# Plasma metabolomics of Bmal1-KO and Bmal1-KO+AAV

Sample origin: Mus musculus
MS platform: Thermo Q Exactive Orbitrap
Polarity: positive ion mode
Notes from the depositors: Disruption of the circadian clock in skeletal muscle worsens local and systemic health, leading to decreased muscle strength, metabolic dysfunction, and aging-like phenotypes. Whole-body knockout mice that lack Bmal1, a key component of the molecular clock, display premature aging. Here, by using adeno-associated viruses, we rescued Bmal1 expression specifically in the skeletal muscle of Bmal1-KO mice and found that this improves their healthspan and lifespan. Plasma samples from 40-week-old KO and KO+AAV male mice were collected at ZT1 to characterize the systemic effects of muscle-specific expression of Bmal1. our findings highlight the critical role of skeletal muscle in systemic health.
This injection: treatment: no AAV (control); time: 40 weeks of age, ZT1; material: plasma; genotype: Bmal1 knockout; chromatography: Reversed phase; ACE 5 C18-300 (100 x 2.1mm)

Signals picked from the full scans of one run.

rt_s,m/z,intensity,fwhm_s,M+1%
38,90.526,2.9e7,3,0
38,151.035,1.5e7,4,12
38,82.014,1.3e6,3,3
38,79.520,1.2e6,3,-
38,110.009,5.9e7,3,12
38,125.986,3.0e7,3,3
38,82.537,1.2e7,4,1
38,83.536,1.9e6,3,-
38,167.012,1.1e6,3,-
39,128.019,8.9e7,4,12
39,84.960,1.2e7,3,1
39,143.996,8.1e6,3,3
39,81.521,4.1e6,3,-
39,146.029,3.6e6,4,13
39,156.014,3.4e6,3,12
39,114.988,1.9e6,3,-
39,100.025,1.5e6,3,-
39,79.018,2.8e7,3,0
39,105.003,1.5e7,3,13
39,86.993,9.5e6,3,1
39,70.013,9.3e6,3,-
39,102.970,7.2e6,3,1
39,88.023,6.5e6,4,-
39,132.998,4.4e6,3,-
39,130.965,2.6e6,3,-
39,216.950,2.1e6,3,14
39,218.983,2.1e6,3,26
39,123.014,1.4e6,3,15
39,87.994,1.3e6,3,-
39,120.981,1.3e6,3,-
39,241.999,1.1e6,3,-
39,214.917,1.0e6,3,-
39,140.068,2.7e6,2,6
39,147.112,1.1e6,2,7
40,152.947,1.7e6,2,-
40,288.921,3.9e6,2,4
40,272.943,3.3e6,2,18
40,220.934,2.9e6,2,3
40,204.956,2.7e6,2,13
40,408.918,1.6e6,2,19
40,424.895,1.5e6,2,9
40,340.930,1.4e6,2,18
40,356.907,1.3e6,2,8
41,770.848,3.4e6,2,12
41,838.836,2.7e6,2,13
41,906.823,1.2e6,2,17
41,650.848,1.1e6,2,12
42,226.951,1.1e8,2,3
42,158.964,3.6e7,2,2
42,242.924,2.7e7,2,3
42,362.925,1.6e7,2,6
42,430.912,1.5e7,2,7
42,294.938,7.8e6,2,5
42,498.899,6.9e6,2,9
42,566.887,5.4e6,2,9
42,378.899,5.0e6,2,7
42,702.861,4.5e6,2,12
42,446.886,4.4e6,2,8
42,174.937,4.3e6,2,3
42,634.874,4.1e6,2,10
42,310.911,2.8e6,2,4
42,514.873,2.0e6,2,7
42,582.861,1.5e6,2,9
42,718.835,1.2e6,1,15
42,90.977,4.6e7,3,1
42,106.951,4.9e6,3,1
42,258.898,2.8e6,2,3
42,556.858,2.0e6,1,-
42,624.845,1.7e6,1,-
42,692.832,1.7e6,1,15
42,760.819,1.2e6,1,-
42,352.896,6.0e6,1,4
42,420.883,5.0e6,1,6
42,488.871,2.7e6,1,7
42,436.857,1.4e6,1,-
42,614.816,1.1e6,1,-
42,410.855,3.2e6,1,5
42,284.909,2.2e6,1,4
42,478.842,1.9e6,1,-
42,368.870,1.9e6,1,-
42,546.829,1.2e6,1,-
42,480.839,1.2e6,1,-
42,426.828,1.2e6,1,-
43,216.922,4.5e7,2,3
43,232.896,1.5e7,2,2
43,342.867,3.1e6,1,3
43,248.870,2.4e6,2,-
43,358.841,1.4e6,2,-
43,470.810,1.4e6,1,-
43,468.813,1.2e6,1,-
43,250.867,1.1e6,2,-
43,274.880,3.0e6,2,-
43,148.935,2.5e6,2,-
43,400.826,2.4e6,2,3
43,276.877,1.8e6,2,-
43,460.781,1.2e6,2,-
43,416.800,1.1e6,2,-
43,418.797,1.1e6,2,-
43,458.784,9.9e5,2,-
43,332.839,1.8e6,2,-
43,334.836,1.8e6,2,-
43,290.854,1.2e6,2,-
43,394.791,1.0e6,2,-
43,206.893,1.4e7,2,1
43,392.794,2.3e6,2,-
43,390.797,1.6e6,2,-
43,210.887,1.5e6,2,-
43,82.945,1.1e7,3,-
43,264.852,4.0e6,2,-
43,266.849,3.9e6,2,-
43,122.924,3.3e6,4,-
43,324.807,1.9e6,2,-
43,322.810,1.4e6,2,-
43,450.752,1.2e6,2,-
43,350.810,1.2e6,2,-
43,348.812,1.1e6,2,-
44,80.948,3.0e7,3,-
44,222.867,8.2e6,2,1
44,280.825,2.3e6,2,-
44,282.822,2.2e6,2,-
44,382.765,1.6e6,2,-
44,408.768,1.5e6,2,-
44,268.846,1.3e6,2,-
44,226.861,1.2e6,2,-
44,406.771,1.1e6,2,-
44,380.768,1.0e6,2,-
44,96.922,1.5e7,2,-
44,216.014,6.9e6,1,6
44,200.040,6.0e6,1,6
44,98.919,5.6e6,2,-
44,238.841,2.0e6,2,-
44,231.988,1.6e6,1,-
44,240.838,1.5e6,2,-
44,340.781,1.4e6,2,-
44,398.739,1.4e6,2,-
44,400.736,9.9e5,2,-
44,112.896,1.5e7,2,-
44,114.893,8.5e6,2,-
44,197.100,4.2e6,1,6
44,235.056,3.7e6,1,-
44,213.074,2.1e6,1,-
44,338.784,1.0e6,2,-
44,116.891,1.0e6,2,-
45,138.906,6.3e6,3,-
45,140.903,4.6e6,3,-
45,272.794,3.8e6,2,-
45,258.817,3.2e6,2,-
45,314.778,2.2e6,1,-
45,274.791,2.1e6,2,-
45,388.710,1.7e6,1,-
45,312.781,1.4e6,1,-
45,288.768,1.1e6,2,-
45,332.749,1.1e6,2,-
45,156.076,7.3e7,1,7
45,256.820,7.1e6,2,-
45,198.862,5.9e6,3,-
45,110.071,5.7e6,1,-
45,254.823,5.6e6,2,-
45,126.102,3.5e6,1,7
45,270.796,3.1e6,2,-
45,214.835,2.6e6,3,-
45,154.880,1.7e6,3,-
45,372.736,1.7e6,1,-
45,330.752,1.6e6,1,-
45,390.707,1.5e6,1,-
45,316.775,1.4e6,1,-
45,374.733,1.4e6,1,-
45,446.669,1.4e6,1,-
45,448.666,1.3e6,1,-
45,430.695,1.3e6,1,-
45,432.692,1.2e6,1,-
45,216.833,9.9e5,3,-
45,219.026,1.1e8,4,7
45,175.118,3.5e7,2,6
45,178.058,1.7e7,2,7
45,194.032,7.2e6,1,6
45,169.985,6.9e6,2,3
45,196.864,6.4e6,3,-
45,161.128,3.1e6,1,-
45,212.838,2.7e6,3,-
45,200.859,1.8e6,3,-
45,118.086,1.3e6,1,-
45,156.877,1.2e6,3,-
45,227.943,1.1e6,2,-
45,189.159,7.1e6,3,-
45,185.959,2.7e6,2,-
45,376.927,2.2e6,1,7
45,208.048,1.7e6,2,-
45,285.902,1.1e6,2,-
45,494.841,1.0e6,1,-
45,261.010,1.4e7,1,7
45,318.969,5.2e6,1,7
45,207.013,1.7e6,4,-
45,276.984,1.3e6,1,-
45,334.943,1.0e6,1,-
45,148.003,8.4e6,2,2
45,191.040,6.4e6,3,-
45,350.047,1.9e6,1,-
45,109.028,1.6e6,1,-
45,142.047,1.3e6,3,-
46,126.022,1.5e7,2,-
46,203.052,8.1e8,3,7
46,147.076,1.1e8,2,5
46,169.058,1.0e8,2,5
46,130.050,4.3e7,2,5
46,90.055,2.0e7,2,3
46,185.032,1.6e7,3,6
46,192.074,1.3e7,2,7
46,151.047,1.1e7,2,5
46,152.031,9.4e6,2,6
46,270.117,4.1e6,1,10
46,205.067,1.9e6,3,-
46,84.045,1.5e6,2,-
46,101.071,1.2e6,2,-
46,85.029,3.1e7,2,4
46,97.029,3.0e7,2,5
46,120.065,1.6e7,2,5
46,99.044,1.5e6,2,-
46,81.034,1.1e6,2,-
46,87.044,1.0e6,2,-
46,383.114,9.1e7,3,13
46,170.092,4.0e7,2,7
46,127.039,2.8e7,2,6
46,145.049,2.7e7,2,6
46,325.111,1.8e7,1,14
46,163.059,7.3e6,2,7
46,132.065,5.8e6,2,5
46,109.028,4.5e6,1,8
46,102.055,1.8e6,2,-
46,180.086,1.0e6,2,-
47,144.065,4.3e6,2,-
47,198.096,1.6e6,2,-
47,124.087,1.4e6,2,-
47,115.039,1.0e6,2,-
47,241.102,5.7e6,1,7
47,223.091,9.5e6,1,9
47,154.047,1.3e6,2,-
48,391.100,4.5e6,2,14
48,390.104,1.1e6,2,-
48,263.084,4.2e6,2,10
48,376.927,1.7e6,2,9
48,214.836,1.6e6,3,-
48,154.880,1.1e6,3,-
48,280.091,6.9e7,2,9
48,196.865,3.5e6,2,-
48,198.862,3.1e6,2,-
48,112.896,2.0e6,3,-
48,138.906,2.0e6,4,-
48,256.820,1.9e6,4,-
48,212.838,1.6e6,2,-
48,254.823,1.5e6,3,-
48,272.793,1.3e6,2,-
48,121.072,5.2e7,2,2
48,245.073,4.8e6,3,9
48,148.060,2.5e6,3,5
48,122.027,2.1e6,3,-
48,338.049,2.4e6,2,8
49,198.085,3.8e7,2,6
49,104.071,6.1e6,3,5
49,225.034,3.9e6,2,8
49,188.035,2.0e6,2,9
49,261.047,1.2e6,3,10
49,120.102,1.1e6,2,-
49,83.022,3.8e7,2,1
49,296.065,1.9e7,2,9
49,214.058,1.2e7,2,6
49,258.109,8.0e6,3,9
49,236.040,2.1e6,2,-
49,220.066,6.9e6,2,7
49,150.112,1.3e6,2,-
49,278.024,1.1e6,2,-
49,90.977,1.0e6,2,-
50,176.102,2.6e7,3,7
50,159.076,1.0e7,3,7
50,166.053,2.3e6,2,6
50,118.061,2.4e6,2,4
50,140.068,3.4e7,1,5
50,156.042,1.9e7,1,5
50,173.042,1.7e6,4,6
50,115.037,2.4e7,2,3
50,93.055,1.3e6,2,3
51,257.146,2.3e7,1,10
51,235.164,1.2e7,1,11
51,273.120,2.4e6,1,11
51,218.988,2.1e6,2,4
51,197.007,1.7e6,2,-
51,318.931,1.6e6,3,6
51,173.092,1.3e6,2,9
51,181.033,2.7e7,2,4
51,203.015,1.2e7,3,4
51,260.973,2.8e6,3,4
52,118.086,2.5e8,2,5
52,159.051,7.4e6,3,4
52,116.046,2.1e6,3,4
52,238.991,2.1e6,2,6
52,221.185,3.3e7,2,10
53,187.057,6.9e7,2,7
53,203.032,2.3e6,2,-
53,367.120,2.2e6,3,14
53,85.029,1.1e6,2,-
53,129.054,3.3e6,3,7
53,99.044,1.2e6,3,7
53,245.015,9.9e5,3,8
53,104.107,1.1e8,3,6
54,243.183,1.4e6,2,10
54,159.062,1.1e6,3,-
54,116.071,2.4e8,2,6
54,138.052,4.3e6,2,7
54,70.066,3.7e6,2,5
54,160.034,1.2e6,2,4
55,85.029,1.1e6,3,6
55,129.066,2.6e6,2,6
56,249.155,4.6e6,3,-
56,170.032,2.4e6,2,6
57,154.058,7.2e6,2,4
57,136.048,2.1e6,2,-
57,137.070,2.3e6,2,6
57,239.063,1.3e6,2,10
57,162.076,1.9e6,2,6
57,135.095,2.1e7,2,4
57,217.081,4.5e6,3,10
57,337.060,3.1e6,2,12
57,90.055,2.0e6,3,6
57,339.037,1.0e6,2,11
57,132.076,3.5e8,2,4
57,263.145,6.6e6,2,8
57,133.073,3.9e6,2,-
58,151.144,1.4e7,2,7
58,76.076,8.6e6,2,4
58,207.144,4.0e6,2,7
58,193.154,5.8e6,3,9
58,317.054,2.6e6,3,11
58,346.008,1.5e6,4,17
58,276.118,1.3e6,3,13
58,629.150,1.1e6,3,26
58,331.053,6.5e6,6,-
59,189.134,1.2e6,2,-
59,114.066,2.9e7,2,6
59,227.124,2.1e6,2,10
59,315.078,5.7e7,7,11
59,130.086,1.3e6,2,-
59,138.055,2.3e7,2,8
59,213.123,2.0e6,2,11
60,293.097,4.8e8,6,11
60,235.092,2.1e7,8,-
60,160.060,7.8e6,6,7
60,102.055,1.2e6,7,-
60,317.083,1.3e6,7,-
61,162.112,2.0e8,3,8
61,247.092,2.8e6,5,9
61,143.031,1.7e6,3,-
61,103.039,1.1e6,3,-
62,157.060,3.7e6,2,6
62,236.096,1.8e6,8,20
62,175.107,8.3e6,2,8
63,177.086,5.0e6,12,6
63,249.107,2.5e6,4,11
64,189.086,1.2e7,8,8
64,187.071,2.2e6,6,9
64,159.076,1.1e6,6,-
64,131.081,1.1e6,9,-
64,203.150,9.5e6,2,8
66,148.096,1.2e6,3,7
66,144.102,4.0e7,3,8
67,287.196,3.3e6,2,16
67,217.068,1.1e6,3,8
68,157.010,2.9e6,2,5
69,198.087,5.6e6,2,9
70,174.087,2.4e6,2,8
71,118.086,5.5e8,3,6
71,72.081,5.9e7,3,5
71,230.095,4.0e7,3,9
71,140.068,4.7e6,3,6
71,186.105,1.2e6,2,-
71,252.077,2.4e6,3,10
71,459.183,1.8e6,2,21
71,119.083,1.7e6,3,-
72,268.051,1.3e6,4,11
75,171.076,1.9e6,2,8
76,176.102,2.9e6,3,7
76,157.024,1.4e6,3,6
76,173.092,1.1e6,2,8
76,119.018,3.3e6,6,-
77,148.096,1.8e7,2,7
77,140.031,2.4e6,3,4
77,118.050,2.2e6,3,4
77,76.040,1.1e6,3,-
77,74.024,9.9e5,2,-
77,155.028,2.0e6,6,12
77,113.021,1.3e6,5,-
77,233.981,1.9e6,5,-
78,128.023,2.7e6,6,2
78,91.039,1.4e6,4,4
79,205.028,2.6e6,6,-
79,155.042,2.3e6,3,3
79,133.060,4.5e6,3,4
80,130.086,3.4e7,5,7
80,115.050,3.1e6,3,-
80,219.097,1.7e6,2,9
81,280.138,9.6e6,3,12
